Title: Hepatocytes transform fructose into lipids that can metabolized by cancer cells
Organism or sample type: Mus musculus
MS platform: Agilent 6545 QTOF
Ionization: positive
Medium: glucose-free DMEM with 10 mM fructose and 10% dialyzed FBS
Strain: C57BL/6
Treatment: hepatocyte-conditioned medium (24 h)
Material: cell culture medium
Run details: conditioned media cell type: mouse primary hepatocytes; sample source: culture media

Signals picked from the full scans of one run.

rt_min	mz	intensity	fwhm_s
4.43	459.5	5.7e2	8
4.53	600.5	9.0e2	16
4.55	369.2	1.5e3	8
4.56	576.3	1.5e4	9
4.56	489.2	1.0e4	9
4.56	506.3	3.0e3	9
4.56	678.5	7.7e2	10
4.56	533.3	6.7e2	9
4.56	590.3	3.1e3	9
4.58	249.1	1.4e3	9
4.58	562.3	6.5e2	7
4.59	655.3	6.8e2	10
4.60	634.5	9.0e2	12
4.66	556.4	9.9e2	16
4.69	283.3	9.7e2	19
4.71	590.4	9.0e2	10
4.71	279.3	5.6e2	3
4.80	748.8	1.1e3	10
4.82	546.4	1.0e3	7
4.82	283.3	8.7e2	5
4.83	512.4	1.3e3	13
4.86	283.3	1.1e3	3
4.89	496.3	7.8e3	8
4.91	502.4	7.7e2	9
4.94	468.4	1.1e3	16
4.94	792.8	7.9e2	86
4.95	424.4	9.2e2	16
5.14	282.3	5.7e3	34
5.14	312.3	7.9e2	9
5.17	283.3	1.3e3	40
5.19	748.8	1.1e3	25
5.23	281.2	1.5e3	10
5.25	321.2	1.3e3	10
5.25	658.5	5.8e2	21
5.32	522.4	8.3e2	7
5.35	293.3	6.9e2	9
5.48	512.4	5.9e2	13
5.48	614.5	8.3e2	25
5.49	282.3	5.9e3	21
5.49	328.4	7.3e2	14
5.52	526.4	1.0e3	25
5.55	570.5	9.5e2	20
5.59	770.8	1.1e3	353
5.60	283.3	1.2e3	2
5.62	748.8	1.1e3	13
5.70	482.4	1.1e3	23
5.72	314.2	1.3e3	7
5.72	336.3	5.6e2	14
5.77	321.2	9.8e2	8
5.77	804.5	6.7e2	11
5.78	281.2	6.5e2	8
5.79	283.3	1.4e3	13
5.80	293.3	5.9e2	9
5.83	748.8	1.1e3	15
5.87	438.4	9.2e2	29
5.89	792.8	7.9e2	43
5.90	356.4	1.8e3	15
5.91	394.4	6.0e2	26
5.94	357.4	5.6e2	14
5.99	283.3	1.4e3	22
5.99	328.4	9.6e2	12
6.01	748.8	1.2e3	3
6.03	310.3	8.6e2	12
6.04	1144.7	6.4e2	200
6.11	748.8	9.7e2	14
6.18	336.3	2.1e3	9
6.18	376.3	6.8e2	11
6.21	441.4	7.0e2	10
6.30	576.3	1.5e3	7
6.35	590.3	1.1e3	7
6.35	433.2	9.8e2	6
6.38	570.5	6.3e2	15
6.45	352.3	1.1e3	9
6.46	439.4	9.0e2	8
6.55	283.3	1.5e3	24
6.65	526.4	7.2e2	15
6.67	968.8	7.0e2	117
6.68	748.8	9.9e2	2
6.68	482.4	8.6e2	13
6.74	748.8	9.8e2	6
6.82	411.2	8.4e2	8
6.84	748.8	8.2e2	4
6.89	438.4	6.1e2	16
6.91	748.8	9.5e2	7
6.92	792.8	8.2e2	56
7.12	748.8	9.4e2	13
7.13	283.3	1.6e3	30
7.23	283.3	1.4e3	9
7.37	752.4	1.2e3	6
7.37	710.4	9.2e2	7
7.38	724.4	3.2e4	7
7.38	637.3	3.1e4	7
7.38	738.4	1.6e4	7
7.38	681.3	4.2e3	7
7.38	675.3	1.5e3	7
7.39	654.3	7.9e4	6
7.40	659.3	6.7e3	7
7.41	918.6	6.2e2	6
7.50	234.2	1.1e3	6
7.60	283.3	1.8e3	35
7.60	563.6	7.6e2	145
7.64	748.8	9.0e2	15
7.64	430.4	5.8e2	8
7.66	256.3	2.1e3	21
7.76	396.9	1.9e3	587
7.89	440.4	6.2e2	5
7.95	440.4	7.1e3	3
7.98	440.4	9.2e3	2
7.99	283.3	2.1e3	34
8.00	594.8	1.4e3	435
8.04	354.3	1.4e3	6
8.05	441.4	1.2e3	6
8.05	376.3	1.1e3	7
8.07	336.3	8.0e2	8
8.23	376.3	5.7e2	7
8.24	792.8	7.5e2	44
8.24	748.8	8.3e2	17
8.29	270.3	5.7e2	7
8.41	748.8	7.9e2	14
8.49	616.8	1.1e3	350
8.62	792.8	8.6e2	43
8.64	748.8	7.2e2	3
8.68	748.8	7.5e2	3
8.80	326.3	6.5e2	7
8.82	748.8	7.8e2	8
8.83	430.4	1.0e3	3
8.88	193.2	9.4e2	7
8.88	474.4	1.4e3	7
8.88	175.1	1.0e3	6
8.88	488.5	5.9e2	6
8.89	228.2	2.4e3	7
8.89	250.2	8.1e2	6
8.90	408.3	3.2e3	7
8.90	424.3	1.1e3	7
8.90	226.2	5.9e2	7
8.91	473.4	5.6e3	7
8.91	487.4	1.8e3	7
8.91	430.4	1.4e3	7
8.91	211.2	9.4e2	6
8.97	283.3	1.8e3	67
9.05	748.8	7.1e2	12
9.14	792.8	7.0e2	11
9.17	748.8	7.1e2	2
9.25	748.8	5.9e2	2
9.31	748.8	6.0e2	5
9.37	748.8	7.2e2	6
9.42	226.2	7.5e2	7
9.42	193.2	7.5e2	6
9.43	211.2	6.8e2	7
9.44	228.2	2.0e3	7
9.44	487.4	1.3e3	7
9.44	424.3	8.8e2	6
9.44	638.8	8.8e2	253
9.44	198.2	7.1e2	8
9.45	408.3	2.6e3	7
9.45	430.4	1.3e3	8
9.46	473.4	5.6e3	6
9.46	250.2	8.1e2	5
9.46	221.2	6.5e2	7
9.47	540.3	6.0e2	5
9.49	334.3	1.2e3	6
9.49	748.8	6.5e2	4
9.52	748.8	6.1e2	5
9.63	792.8	8.4e2	33
9.65	748.8	5.9e2	4
9.70	334.3	7.0e2	6
9.77	654.3	7.4e2	6
9.80	724.4	8.4e2	6
9.80	748.8	6.1e2	3
9.81	792.8	6.7e2	14
9.90	748.8	6.8e2	9
9.99	748.8	6.2e2	8
10.19	280.3	1.4e3	11
10.20	304.3	1.8e3	7
10.20	430.4	8.7e2	9
10.21	282.3	1.3e4	12
10.21	284.3	4.6e3	7
10.21	408.3	6.4e2	10
10.24	792.8	8.1e2	12
10.24	563.6	6.0e2	13
10.28	792.8	6.4e2	2
10.32	725.5	6.5e2	9
10.43	703.5	8.2e2	9
10.43	748.8	6.3e2	5
10.43	770.8	7.8e2	62
10.43	792.8	6.3e2	11
10.44	704.0	6.3e2	7
10.48	660.8	5.8e2	70
10.51	792.8	6.4e2	2
10.52	681.5	9.3e2	9
10.53	682.0	6.9e2	12
10.55	418.9	1.8e3	337
10.55	792.8	5.8e2	4
10.56	310.3	8.5e3	7
10.60	659.5	9.4e2	8
10.62	660.0	6.8e2	6
10.67	792.8	6.0e2	9
10.68	637.5	9.5e2	8
10.69	638.0	8.0e2	8
10.77	616.0	7.6e2	8
10.78	792.8	6.5e2	6
10.79	615.5	1.2e3	9
10.82	616.5	7.7e2	11
10.87	593.4	1.1e3	8
10.88	593.9	7.8e2	12
10.92	311.3	7.9e2	9
10.95	310.3	2.8e3	8
10.96	660.0	6.0e2	17
10.98	814.8	6.4e2	150
10.99	468.4	6.2e3	7
10.99	571.4	1.2e3	8
11.01	298.3	1.7e3	7
11.01	571.9	6.0e2	17
11.07	336.3	9.0e3	6
11.08	319.3	9.6e2	6
11.08	792.8	6.7e2	23
11.08	549.9	5.9e2	11
11.09	549.4	9.8e2	8
11.09	358.3	5.7e2	6
11.21	527.4	7.8e2	10
11.30	505.4	6.9e2	12
11.30	340.4	5.7e2	11
11.56	276.3	1.2e3	6
11.58	458.4	9.3e2	6
11.59	391.3	9.9e2	6
11.59	478.4	1.5e3	6
11.59	413.3	1.3e3	7
11.64	440.9	1.4e3	307
11.68	792.8	5.9e2	58
11.69	860.7	6.5e2	8
11.82	259.2	8.3e2	6
11.83	393.3	7.9e3	6
11.83	458.4	3.3e3	5
11.83	536.4	1.0e3	6
11.83	409.3	8.7e2	6
11.83	354.3	6.6e2	5
11.84	371.3	8.1e3	6
11.84	202.9	1.0e3	193
11.84	472.4	9.5e2	6
11.84	388.3	8.6e2	5
11.88	336.3	6.6e2	8
11.92	660.8	5.8e2	38
11.93	772.6	7.1e2	11
12.13	728.6	5.6e2	7
12.16	458.4	5.9e2	6
12.20	1095.3	6.2e2	23
12.21	1094.9	8.8e2	11
12.23	1094.6	9.3e2	10
12.27	1095.1	7.6e2	18
12.31	417.2	8.5e2	5
12.32	724.4	3.0e3	2
12.36	722.4	7.2e4	5
12.36	638.3	2.7e4	5
12.36	621.3	2.5e4	5
12.36	643.3	1.7e4	5
12.36	736.4	4.0e3	5
12.37	708.4	1.2e5	5
12.37	665.3	2.6e3	6
12.37	679.4	7.9e2	7
12.37	659.3	3.2e3	6
12.37	694.4	1.6e3	6
12.52	540.4	3.8e3	6
12.53	462.8	1.1e3	223
12.68	312.3	9.4e3	6
12.68	334.3	1.8e3	4
12.69	256.3	1.4e3	10
12.70	304.3	2.3e3	5
12.71	408.3	6.7e2	4
12.72	284.3	1.0e3	11
12.72	280.3	9.7e2	9
12.74	649.7	7.0e2	3
12.76	620.6	1.3e3	11
12.80	678.7	3.4e3	2
12.81	242.9	2.2e3	345
12.81	321.3	9.9e3	6
12.81	240.2	2.1e3	6
12.81	303.3	2.1e3	7
12.81	296.3	1.4e3	6
12.81	536.4	8.7e2	6
12.82	338.3	8.1e5	6
12.82	675.7	3.6e5	6
12.82	360.3	2.3e4	8
12.82	697.7	6.1e3	7
12.82	220.9	2.9e3	566
12.82	619.6	2.5e3	11
12.82	254.2	2.4e3	6
12.82	198.2	2.2e3	7
12.82	170.2	2.2e3	6
12.82	226.2	2.1e3	6
12.82	156.1	2.0e3	7
12.82	376.3	1.4e3	11
12.83	382.4	2.8e3	10
12.83	212.2	2.4e3	6
12.83	268.3	2.0e3	6
12.84	184.2	2.4e3	6
12.84	163.1	5.8e2	2
12.88	660.8	6.2e2	48
13.14	283.3	9.3e2	65
13.20	321.3	1.4e3	6
13.20	338.3	9.7e4	6
13.20	675.7	1.2e4	5
13.20	697.7	1.3e3	6
13.21	619.6	1.1e3	7
13.21	376.3	7.9e2	8
13.22	360.3	3.2e3	6
13.29	642.4	1.7e3	5
13.29	712.5	1.6e3	6
13.42	506.4	1.1e3	25
13.57	419.3	1.0e3	15
13.57	441.3	9.2e2	27
13.74	579.5	7.7e2	5
13.80	224.9	6.0e2	33
13.88	352.4	6.1e2	5
13.88	660.8	6.0e2	48
14.17	806.5	1.1e3	6
14.17	828.6	1.1e3	5
14.18	801.6	6.6e3	5
14.18	822.5	5.3e3	6
14.18	219.2	8.8e2	5
14.23	264.9	1.3e3	247
14.66	283.3	7.6e2	31
14.78	362.3	1.0e3	6
14.79	701.7	1.0e3	5
14.80	340.4	2.7e4	6
14.80	679.7	1.6e3	5
14.81	638.4	9.9e2	5
14.81	705.7	9.1e2	5
14.82	388.4	1.1e3	6
14.83	366.4	1.1e4	6
14.88	568.5	1.7e3	5
14.95	522.5	1.2e3	5
14.96	536.5	9.0e2	6
14.97	740.5	1.5e3	5
14.97	670.5	1.2e3	5
15.02	304.3	1.0e3	4
15.17	366.4	1.6e3	6
15.20	283.3	8.4e2	59
15.36	332.3	8.8e2	7
15.37	318.3	1.5e3	6
15.82	318.3	6.0e2	6
15.88	465.4	7.8e2	5
15.90	552.5	1.4e3	4
15.91	487.4	8.9e2	5
16.30	522.6	1.5e3	6
16.42	673.5	6.0e2	17
16.43	651.6	1.5e3	25
16.60	597.5	1.9e3	5
16.61	684.6	4.2e3	5
16.61	698.6	2.1e3	5
16.62	368.4	1.7e3	5
16.64	369.4	6.2e2	4
16.64	677.6	6.0e2	8
16.71	283.3	8.1e2	25
17.03	283.3	2.5e3	2
17.03	486.4	6.6e2	5
17.05	346.3	5.9e2	7
17.06	1215.7	9.2e2	6
17.07	263.2	6.4e2	7
17.08	1194.8	3.1e3	5
17.08	256.3	6.0e3	8
17.08	371.3	6.4e2	7
17.09	282.3	3.7e4	7
17.09	280.3	3.9e3	8
17.09	265.3	1.0e3	6
17.10	592.6	2.8e3	6
17.11	777.5	6.9e2	11
17.11	781.6	5.9e2	6
17.12	338.3	3.1e3	7
17.13	385.3	1.5e3	4
17.13	563.6	8.0e2	8
17.14	780.6	1.0e3	7
17.16	304.3	8.3e2	11
17.32	617.5	8.1e2	6
17.32	582.5	7.1e2	5
17.39	760.6	5.8e2	7
17.47	530.4	5.9e2	6
17.48	550.6	3.0e3	8
17.59	513.4	1.4e3	7
17.59	497.4	7.5e2	6
17.86	605.3	1.6e4	5
17.86	643.3	7.9e2	5
18.02	764.6	1.4e3	10
18.04	563.5	7.9e2	6
18.05	360.4	9.8e2	5
18.05	585.4	6.0e2	6
18.05	283.3	8.3e2	24
18.06	650.6	7.3e2	6
18.10	529.5	6.6e2	6
18.11	696.5	1.0e3	5
18.20	283.3	7.5e2	13
18.29	559.5	1.9e3	2
18.36	537.5	3.7e3	7
18.37	624.6	4.0e3	9
18.37	638.7	2.3e3	8
18.37	575.5	7.6e2	11
18.38	559.5	4.1e3	7
18.46	283.3	7.1e2	21
18.54	514.4	1.1e3	5
18.54	529.5	9.2e2	6
18.54	569.5	8.6e2	6
